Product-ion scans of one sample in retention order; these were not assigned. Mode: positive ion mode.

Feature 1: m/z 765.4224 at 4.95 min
Tall (> 20 %): 133.0854 762.4019 763.4037 765.4151
Medium (5–20 %): 137.0600 166.0889 177.1118 180.1021 229.1541 239.1456 343.1599 437.2343 481.2611 501.2646 569.3114 762.9053 763.3421 763.9050

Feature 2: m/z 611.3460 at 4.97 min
Tall (> 20 %): 344.1738 468.2507 469.2531 593.3342 594.3362
Medium (5–20 %): 301.1548 329.1493 343.1653 345.1764 470.2565 611.3422
Short (≤ 5 %): 180.1018 194.0813 595.3376

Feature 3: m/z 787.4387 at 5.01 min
Tall (> 20 %): 129.1082 133.0864 155.0689 157.0822 163.0378 175.0950 177.1111 180.1034 221.1378 239.1493 287.1599 293.1828 393.2048 438.2438 784.4216 784.9186 785.4243 785.9185

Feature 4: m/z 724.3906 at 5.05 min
Tall (> 20 %): 474.2232 599.3066 600.3096 724.3903
Medium (5–20 %): 475.2257 601.3118
Short (≤ 5 %): 166.0857 180.1017 303.1723 307.1289 345.1789 470.2617 473.2111 476.2274 722.3706

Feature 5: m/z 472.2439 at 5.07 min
Tall (> 20 %): 180.1024
Medium (5–20 %): 168.0657 181.1048 303.1694 347.1593
Short (≤ 5 %): 124.0764 304.1719 348.1629

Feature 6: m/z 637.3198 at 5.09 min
Tall (> 20 %): 343.1631 344.1716 466.2261 469.2565 472.2432 484.2419 510.2221 511.2241 635.3046 637.3228
Medium (5–20 %): 180.1000 313.0710 343.1294 345.1721 346.1487 347.1591 498.2579 512.2339

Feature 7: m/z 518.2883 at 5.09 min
Tall (> 20 %): 166.0858 180.1019 357.1783 375.1907 398.3385 500.2734 501.2769 518.2876
Medium (5–20 %): 120.0820 196.1005 210.1096 227.1354 303.1701 376.1931 399.3438 502.2718
Short (≤ 5 %): 188.1057 331.1675

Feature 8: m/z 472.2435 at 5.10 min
Tall (> 20 %): 180.1022
Medium (5–20 %): 168.0655 181.1050 303.1697 347.1588
Short (≤ 5 %): 124.0758 345.1794 348.1627

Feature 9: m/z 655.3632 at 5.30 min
Tall (> 20 %): 180.1017 347.1559 466.2321 498.2584 499.2626 591.3177
Medium (5–20 %): 181.1067 210.1138 301.1511 303.1710 344.1695 350.1526 359.1589 414.1821 467.2358 468.2442 500.2600 592.3211

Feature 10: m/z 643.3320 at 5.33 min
Tall (> 20 %): 180.1013 257.1899 277.1512 291.1690 303.1697 343.1649 377.1700 393.1685 466.2290 472.2419 484.2424 485.2440 500.2373 502.2519 518.2470 519.2444 591.3171 625.3138

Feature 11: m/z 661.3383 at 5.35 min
Tall (> 20 %): 126.0913 180.1018 194.0809 303.1690 324.1015 335.1548 351.1511 353.1710 360.1418 415.1838 433.2074 508.2057 509.2087 516.2228 518.2547 536.2719 633.2962 659.3080

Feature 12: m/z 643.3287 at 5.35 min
Tall (> 20 %): 180.1004 301.1550 303.1687 343.1638 347.1578 393.1612 466.2307 468.2484 484.2431 485.2473 502.2480 503.2482 516.2401 517.2236 518.2424 591.3148 609.3184 641.3328

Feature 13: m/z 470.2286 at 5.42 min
Tall (> 20 %): 180.1021 345.1426 346.1460
Medium (5–20 %): 124.0750 151.0378 168.1010 303.1721 327.1330 347.1546 468.1956
Short (≤ 5 %): 108.0810 138.0554 156.0757 157.0631 162.0863 168.0647 181.1003 468.2552

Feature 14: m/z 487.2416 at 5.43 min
Tall (> 20 %): 150.0936 153.0536 168.1007 180.1014 195.0647 275.1759 287.1273 293.1863 359.1571
Medium (5–20 %): 108.0823 120.0793 131.0878 195.0984 196.0961 210.1244 303.1686 321.1937 331.1606

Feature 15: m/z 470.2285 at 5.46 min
Tall (> 20 %): 180.1019 345.1428 346.1463
Medium (5–20 %): 303.1697 347.1563
Short (≤ 5 %): 126.0925 133.0652 142.0231 168.1000 271.0959 304.1808 329.1377 343.1233 343.1621

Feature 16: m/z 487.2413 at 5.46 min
Tall (> 20 %): 126.0883 150.0881 153.0540 157.0995 168.1015 180.1022 195.0667 196.0970 233.1641 275.1756 293.1889 359.1541 485.2726
Medium (5–20 %): 151.0909 301.1510 304.1210 441.1960 449.1702

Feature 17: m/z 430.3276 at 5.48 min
Tall (> 20 %): 166.0845 180.1008 266.1028 414.2560 414.3362 428.3183 430.3280
Medium (5–20 %): 118.0880 128.0712 161.1332 173.1313 206.0803 211.1274 255.2150 273.2237 290.0961 294.0948 394.2878

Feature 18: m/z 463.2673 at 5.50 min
Tall (> 20 %): 105.0687 126.0902 130.0639 152.0554 159.1149 166.0874 168.1031 180.1021 208.0552 262.1654 263.1338 273.2188 295.1324 296.1622 389.2170 444.3128 446.3188 461.2404

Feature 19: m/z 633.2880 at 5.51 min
Tall (> 20 %): 166.0876 168.1022 180.1018 181.1090 202.0829 299.1390 303.1687 304.1772 329.1435 329.1832 337.1188 339.1337 450.2022 462.2155 490.1862 510.2142 615.2861 631.3066

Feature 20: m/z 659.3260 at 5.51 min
Tall (> 20 %): 166.0823 180.1005 181.1065 206.0808 236.0857 291.1681 303.1686 304.1718 305.1834 307.2029 308.1115 321.1374 360.1459 400.2216 433.1912 500.2347 536.2600 657.3459

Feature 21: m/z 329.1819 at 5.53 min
Tall (> 20 %): 148.0739 204.1002 228.1400 329.1820
Medium (5–20 %): 105.0678 144.1414 168.1055 183.1111 191.0311 196.1096 197.1019 210.1105 220.0837 238.0833 259.1387 281.0916 297.1197 327.1609

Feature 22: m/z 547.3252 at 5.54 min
Tall (> 20 %): 272.1508 297.1582 298.1662 299.1683 422.2420 423.2484 547.3235
Medium (5–20 %): 180.1017 271.1439 273.1546 420.2214 424.2509 545.3104
Short (≤ 5 %): 126.0937 239.1522 303.1663 305.1871 421.2181

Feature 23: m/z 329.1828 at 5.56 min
Tall (> 20 %): 329.1801
Medium (5–20 %): 97.9980 111.0545 136.0763 137.0670 148.0742 159.1177 164.0609 167.0415 168.1004 180.0995 204.0982 213.1091 233.0322 237.0844 283.1877 303.1386 327.2104

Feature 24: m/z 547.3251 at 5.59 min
Tall (> 20 %): 180.1000 272.1503 297.1584 298.1637 422.2390 423.2444 547.3223
Medium (5–20 %): 120.0791 126.0898 168.1027 182.1174 213.1502 285.0733 299.1688 303.0851 305.1877 545.2610 545.3137

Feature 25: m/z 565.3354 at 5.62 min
Tall (> 20 %): 315.1682 422.2414 423.2485 424.2562 547.3281 548.3311
Medium (5–20 %): 180.1018 287.1765 299.1728 300.1765 301.1922 316.1740 350.2226 394.2127 412.2556 440.2492 441.2619 563.3495

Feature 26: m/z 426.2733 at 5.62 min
Tall (> 20 %): 301.1891 426.2729
Medium (5–20 %): 120.0796 122.0963 149.0983 150.0887 166.0884 178.0853 180.1007 223.1165 265.1263 272.1546 281.1682 282.1062 283.1396 300.1831 302.1925 424.2790

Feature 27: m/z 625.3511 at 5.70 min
Tall (> 20 %): 622.0278 623.0302
Medium (5–20 %): 468.2462 477.9870 540.0066 558.0121 593.3297
Short (≤ 5 %): 180.1014 301.1541 303.1696 344.1713 377.1706 393.9694 413.9747 455.9879 469.2511 475.9942 541.0064

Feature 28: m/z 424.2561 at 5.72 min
Tall (> 20 %): 285.1592 299.1743 300.1817 301.1854
Medium (5–20 %): 121.0628 133.0634 180.0996 211.1146 212.1324 225.1377 226.1420 241.1690 256.1222 286.1614 302.1856 362.1182 422.2345 424.2609

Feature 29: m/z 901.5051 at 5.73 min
Tall (> 20 %): 883.4937 901.5060
Medium (5–20 %): 180.1013 303.1714 343.1629 359.1617 468.2477 484.2403 593.3358 595.3463 758.4110 759.4203 774.3957 775.4137 776.4178 884.4948 885.4943 899.4826

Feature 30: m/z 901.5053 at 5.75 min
Tall (> 20 %): 883.4916 884.4969 901.5065
Medium (5–20 %): 180.1018 343.1631 359.1594 484.2387 595.3463 758.4081 776.4262 885.5036 899.4789
Short (≤ 5 %): 303.1711 469.2527 593.3293 634.3375 777.4257 881.4752

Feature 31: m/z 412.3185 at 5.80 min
Tall (> 20 %): 108.0825 112.0772 119.0862 133.1010 145.0986 168.1001 173.1357 180.0985 218.0837 220.1695 239.1189 241.1267 264.1253 273.2189 275.1685 394.3054 396.3206 412.3162

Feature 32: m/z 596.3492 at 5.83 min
Tall (> 20 %): 345.1789 470.2626 471.2650 596.3486
Medium (5–20 %): 166.0849 180.1014 300.1797 301.1491 302.1602 303.1678 343.1620 344.1716 346.1833 428.2519 468.2436 469.2496 593.3277 594.3320

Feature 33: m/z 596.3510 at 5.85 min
Tall (> 20 %): 345.1802 470.2632 471.2664 596.3515
Medium (5–20 %): 166.0865 180.1013 302.1615 303.1689 343.1678 344.1724 346.1823 428.2484 467.2345 468.2425 469.2471 472.2662 593.3263 594.3323

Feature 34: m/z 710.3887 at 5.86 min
Tall (> 20 %): 585.3063 710.3890
Medium (5–20 %): 180.1013 293.1273 404.2160 460.2144 583.3423 586.3096 708.3768 708.4348
Short (≤ 5 %): 305.1809 343.1644 418.2127 458.2041 459.2141 511.2671 524.2685 584.2936

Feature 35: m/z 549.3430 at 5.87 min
Tall (> 20 %): 299.1756 300.1832 549.3431
Medium (5–20 %): 301.1862 424.2587 425.2657 426.2701

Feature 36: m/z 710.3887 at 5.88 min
Tall (> 20 %): 585.3051 710.3895
Medium (5–20 %): 293.1262 460.2228 586.3094 708.3716
Short (≤ 5 %): 180.1007 343.1601 386.1923 404.2180 431.1775 459.2148 461.2277 511.2647 583.2808 583.3371 584.2966 587.3138

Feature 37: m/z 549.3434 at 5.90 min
Tall (> 20 %): 299.1756 300.1831 549.3425
Medium (5–20 %): 301.1866 424.2584 425.2653 426.2698

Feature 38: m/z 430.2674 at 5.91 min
Tall (> 20 %): 168.1034 180.1024 273.2184 414.3334 415.3412
Medium (5–20 %): 144.1048 145.1033 149.0924 159.1172 161.1312 181.1034 222.1487 242.1200 305.1830 316.1567 394.2160 396.3244 410.1731

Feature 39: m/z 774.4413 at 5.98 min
Tall (> 20 %): 180.1017 357.1801 482.2644 649.3560 650.3633 774.4416
Medium (5–20 %): 345.1770 358.1808 468.2462 470.2637 484.2664 490.3457 593.3255 651.3658
Short (≤ 5 %): 181.1025 303.1708 305.1845 471.2651

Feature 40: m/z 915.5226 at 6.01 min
Tall (> 20 %): 343.1672 468.2496 490.3517 633.3277 758.4115 759.4113 883.4955 884.4998 915.5248
Medium (5–20 %): 469.2494 508.2432 591.3236 593.3306 595.3467 634.3263 760.4127 885.5057 913.5070

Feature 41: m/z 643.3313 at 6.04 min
Tall (> 20 %): 112.0419 150.0904 168.1013 180.1005 206.0827 210.1114 273.1566 275.1736 291.1685 293.1822 303.1713 307.1292 331.1642 335.1951 432.2099 484.2463 500.2386 643.3364

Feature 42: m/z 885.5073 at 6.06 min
Tall (> 20 %): 883.4912 885.5095
Medium (5–20 %): 180.1004 343.1626 468.2483 490.3477 591.3131 759.4144 760.4231 761.4293
Short (≤ 5 %): 344.1680 469.2402 593.3342 633.3263 634.3322 635.3455 758.4011 882.4911

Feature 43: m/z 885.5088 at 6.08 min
Tall (> 20 %): 883.4915 885.5090
Medium (5–20 %): 343.1635 468.2468 591.3138 760.4243 761.4308
Short (≤ 5 %): 180.1014 344.1655 466.2351 592.3139 593.3278 595.3421 634.3312 635.3412 686.3882 758.4022 759.4109

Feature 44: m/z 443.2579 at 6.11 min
Tall (> 20 %): 126.0911 343.1626 344.1670
Medium (5–20 %): 121.1036 166.0840 180.1013 181.1024 269.0768 283.1424 299.1385 301.1585 302.1534 325.1552 331.1692 345.1724 372.2111 376.2022 381.2168

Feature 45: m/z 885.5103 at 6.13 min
Tall (> 20 %): 885.5112
Medium (5–20 %): 343.1643 468.2471 760.4282 761.4293 883.4939
Short (≤ 5 %): 344.1666 469.2513 591.3160 592.3176 593.3304 594.3350 634.3281 635.3409 636.3420 758.4118 759.4202 762.4293

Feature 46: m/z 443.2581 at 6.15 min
Tall (> 20 %): 126.0914 343.1638 344.1653
Medium (5–20 %): 127.0930 150.0869 164.0702 166.0847 168.1028 180.1020 265.1249 298.1366 325.1491 345.1732 376.2010 377.2054
Short (≤ 5 %): 268.1162 297.1585 301.1519

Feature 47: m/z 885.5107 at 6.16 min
Tall (> 20 %): 885.5112
Medium (5–20 %): 343.1648 468.2479 760.4268 761.4295 883.4937
Short (≤ 5 %): 180.1019 344.1686 466.2308 469.2503 591.3161 593.3322 594.3328 635.3400 636.3459 758.4071 759.4144 762.4319

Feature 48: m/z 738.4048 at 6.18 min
Tall (> 20 %): 180.1016 434.2271
Medium (5–20 %): 181.1033 305.1837 309.1430 435.2274
Short (≤ 5 %): 293.1868 307.1245 436.2348 595.3408

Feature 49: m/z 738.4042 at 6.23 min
Tall (> 20 %): 180.1015 434.2252
Medium (5–20 %): 181.1035 305.1834 435.2291
Short (≤ 5 %): 309.1435

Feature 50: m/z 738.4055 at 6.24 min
Tall (> 20 %): 180.1015 434.2273
Medium (5–20 %): 181.1044 305.1843 435.2269
Short (≤ 5 %): 168.0997 309.1458

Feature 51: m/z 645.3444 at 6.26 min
Tall (> 20 %): 180.1015
Medium (5–20 %): 166.0855 168.1023 181.1045 206.0803 210.1118 303.1693 305.1857 310.1307 373.1635 484.2467 500.2217 522.2081 609.3181
Short (≤ 5 %): 335.1874 400.2243 402.2326 527.3145

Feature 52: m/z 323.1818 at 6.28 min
Tall (> 20 %): 323.1811
Medium (5–20 %): 108.0824 119.0824 126.1335 135.0789 136.1120 137.0657 139.0782 148.1157 162.0938 165.1026 166.1065 173.1276 175.1473 180.1015 181.0727 240.1247 260.1938

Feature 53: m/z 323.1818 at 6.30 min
Tall (> 20 %): 180.1022 196.1306 323.1812
Medium (5–20 %): 107.9639 108.0827 123.0855 126.0844 138.0951 140.9740 147.0808 155.0148 175.0078 185.0472 186.1045 215.1428 243.0852 243.1721 257.1212

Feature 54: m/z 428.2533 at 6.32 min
Tall (> 20 %): 136.1120 259.1781 303.1697
Medium (5–20 %): 124.0770 137.1151 140.1083 161.1311 255.2095 260.1827 273.2182 304.1740 412.3178
Short (≤ 5 %): 107.0861 108.0814 120.0802 147.1165 271.2028 414.3283

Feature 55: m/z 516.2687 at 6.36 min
Tall (> 20 %): 152.1065 345.1431 346.1483 359.1579 484.2412
Medium (5–20 %): 164.0689 180.1009 271.1067 273.1214 285.1262 287.1405 301.1496 347.1535 360.1600 361.1612 469.2234 485.2452 516.2686

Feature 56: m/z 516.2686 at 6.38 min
Tall (> 20 %): 152.1078 345.1426 346.1473 359.1589 360.1602 484.2419 485.2434
Medium (5–20 %): 273.1214 285.1248 286.1381 301.1529 347.1544 357.1835 382.1998 452.2102 469.2185 482.2716 486.2469

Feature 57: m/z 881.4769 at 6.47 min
Tall (> 20 %): 343.1637 468.2488 593.3298 881.4805
Medium (5–20 %): 180.1012 464.2198 466.2334 595.3449 596.3493 631.3123 633.3290 756.3926 757.3982 758.4163 759.4142 760.4247 879.4534
Short (≤ 5 %): 293.1873

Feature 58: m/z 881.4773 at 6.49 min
Tall (> 20 %): 343.1642 466.2300 881.4785
Medium (5–20 %): 180.1014 344.1658 467.2344 468.2469 591.3156 593.3307 595.3391 631.3127 756.3962 757.3951 758.4096 759.4117 760.4227 879.4609
Short (≤ 5 %): 368.1851

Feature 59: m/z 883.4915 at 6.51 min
Tall (> 20 %): 466.2323 881.4792 883.4957
Medium (5–20 %): 343.1631 344.1676 467.2333 468.2457 591.3176 593.3278 594.3289 756.3953 757.4072 758.4058 759.4182 760.4218
Short (≤ 5 %): 301.1511 303.1678 469.2467

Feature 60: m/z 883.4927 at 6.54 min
Tall (> 20 %): 466.2327 593.3292 881.4777 883.4929
Medium (5–20 %): 180.1014 303.1687 343.1642 344.1657 468.2457 490.3498 508.2267 591.3180 592.3186 594.3333 756.3933 758.4058 759.4158 760.4238

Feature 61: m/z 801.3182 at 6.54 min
Tall (> 20 %): 129.1035 180.1023 206.0811 293.1861 470.2634 490.3493 491.3591 538.1692 651.2436 658.2247 659.2308 676.2360 781.4358 783.3130 784.3105 799.3143 801.3159
Medium (5–20 %): 617.3209

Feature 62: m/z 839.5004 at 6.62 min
Tall (> 20 %): 839.5026
Medium (5–20 %): 180.1034 420.2025 518.3223 589.3421 590.3366 595.3467 605.2244 642.3977 643.4024 714.4257 715.4286 716.4314 717.4346 837.4881
Short (≤ 5 %): 517.3163 547.3203 575.3210

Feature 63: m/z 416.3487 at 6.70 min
Tall (> 20 %): 161.1316 230.1200 414.3361 416.3502
Medium (5–20 %): 126.1302 147.1179 173.1295 184.1139 231.1221 242.1188 255.2101 271.2030 273.2213 396.3227 398.3373 399.3436
Short (≤ 5 %): 253.1916 272.2162

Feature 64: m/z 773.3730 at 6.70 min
Tall (> 20 %): 167.0750 180.1017 314.1366 345.1833 356.1156 357.1770 358.1290 359.1563 360.1507 481.1935 482.2608 483.2087 484.2331 523.1907 559.2598 648.2778 649.3663 773.3800

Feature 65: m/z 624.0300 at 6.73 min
Tall (> 20 %): 622.0287
Medium (5–20 %): 540.0049
Short (≤ 5 %): 393.9680 455.9868 477.9869 558.0139

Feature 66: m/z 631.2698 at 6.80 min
Tall (> 20 %): 279.1117 283.1052 285.1586 297.1216 311.1377 444.1911 462.1990 463.2067 488.1694 489.1747 506.1787 507.1827
Medium (5–20 %): 180.1021 286.1610 298.1259 347.1643 445.1896 508.1842

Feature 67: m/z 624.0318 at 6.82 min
Tall (> 20 %): 622.0285
Medium (5–20 %): 540.0049
Short (≤ 5 %): 477.9883 558.0132

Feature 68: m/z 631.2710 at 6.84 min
Tall (> 20 %): 180.1028 279.1145 285.1609 297.1252 462.2005 488.1687 506.1801 507.1857
Medium (5–20 %): 166.0867 253.1303 269.1274 283.1072 298.1183 311.1381 368.1036 444.1929 463.2043 470.2548

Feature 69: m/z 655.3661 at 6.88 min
Tall (> 20 %): 238.1061
Medium (5–20 %): 162.0903 206.0792 239.1105 653.2542
Short (≤ 5 %): 168.0992 180.1001 236.1262 293.1946 347.2234

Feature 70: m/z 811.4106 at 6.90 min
Tall (> 20 %): 180.1021 222.1120 262.1037 331.1981 345.1797 376.1354 377.1482 394.1483 469.2545 470.2643 501.2273 595.3438 596.3461
Medium (5–20 %): 166.0873 234.1126 668.3187 688.1860 794.4055

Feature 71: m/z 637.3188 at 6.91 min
Tall (> 20 %): 345.1435 346.1451
Medium (5–20 %): 168.1010 180.1006 181.1014 315.1681 347.1509
Short (≤ 5 %): 162.1123 166.0831 220.0376 271.1011 301.1517 303.1672 313.1555 447.2201 465.2256 474.2000 635.4236

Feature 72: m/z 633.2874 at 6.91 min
Tall (> 20 %): 166.0846 180.1014 285.1590 299.1378 311.1378 345.1428 446.2100 462.2000 464.2144 506.1788 631.3760
Medium (5–20 %): 271.1053 286.1642 301.1502 347.1588 420.2251 465.2220 633.2800

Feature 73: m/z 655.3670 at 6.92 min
Tall (> 20 %): 238.1055 239.1099
Medium (5–20 %): 166.0868 180.1018 206.0809 236.1254 237.1358 322.1451 400.2239 623.0437 653.2593 653.4343
Short (≤ 5 %): 126.0877 138.0895 192.0936 284.1263 579.2854 579.3190

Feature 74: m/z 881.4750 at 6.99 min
Tall (> 20 %): 464.2159 465.2213 589.2971 590.2976 881.4773
Medium (5–20 %): 164.0661 180.1005 258.0958 297.1272 459.1499 466.2315 468.2461 591.3063 593.3395 594.3319 756.3934 878.4502 879.4529

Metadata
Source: Homo sapiens
Instrument: maXis
Preparation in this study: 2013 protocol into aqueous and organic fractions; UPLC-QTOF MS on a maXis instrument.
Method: aqueous extract, maXis
Material: gastrointestinal mucosal biopsy or stool
Data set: Human dataset
